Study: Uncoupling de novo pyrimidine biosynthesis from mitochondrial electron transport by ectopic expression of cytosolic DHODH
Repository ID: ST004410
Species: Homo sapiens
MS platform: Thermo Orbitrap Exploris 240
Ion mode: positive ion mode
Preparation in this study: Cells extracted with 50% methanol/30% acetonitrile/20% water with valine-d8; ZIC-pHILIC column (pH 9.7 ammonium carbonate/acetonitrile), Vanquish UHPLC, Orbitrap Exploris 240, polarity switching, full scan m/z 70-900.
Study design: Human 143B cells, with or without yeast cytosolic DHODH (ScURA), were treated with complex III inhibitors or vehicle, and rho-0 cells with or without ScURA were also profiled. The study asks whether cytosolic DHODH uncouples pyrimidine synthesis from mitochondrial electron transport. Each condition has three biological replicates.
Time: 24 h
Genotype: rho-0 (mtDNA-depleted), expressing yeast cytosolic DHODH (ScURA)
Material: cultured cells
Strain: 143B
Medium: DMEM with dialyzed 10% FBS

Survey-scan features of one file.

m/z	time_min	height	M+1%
146.082	2.55	2.4e5	-
292.227	2.55	2.4e5	-
353.244	2.55	2.3e5	-
365.207	2.55	2.3e5	-
378.239	2.55	2.3e5	-
393.239	2.55	2.2e5	-
285.181	2.55	2.1e5	-
231.170	2.55	2.1e5	-
126.091	2.55	2.1e5	-
158.081	2.55	2.1e5	-
257.150	2.55	2.1e5	-
294.145	2.55	2.0e5	-
247.111	2.55	1.9e5	-
91.054	2.55	1.9e5	-
269.150	2.55	1.9e5	-
232.118	2.55	1.9e5	-
185.092	2.55	1.9e5	-
187.108	2.55	1.8e5	-
428.374	2.55	1.8e5	-
278.212	2.55	1.7e5	-
343.187	2.55	1.7e5	-
260.149	2.55	1.7e5	-
524.371	2.55	1.6e5	-
194.081	2.55	1.5e5	-
182.118	2.55	1.5e5	-
396.250	2.55	1.4e5	-
152.107	2.55	1.4e5	-
255.134	2.55	1.4e5	-
217.107	2.55	1.3e5	-
195.113	2.55	1.3e5	-
601.335	2.55	1.2e5	-
383.218	2.55	1.2e5	-
342.203	2.55	1.2e5	-
113.071	2.55	1.1e5	-
297.181	2.55	1.1e5	-
227.128	2.55	1.1e5	-
181.097	2.55	1.0e5	-
185.128	2.55	1.0e5	-
190.107	2.57	7.5e5	-
156.102	2.57	6.6e5	-
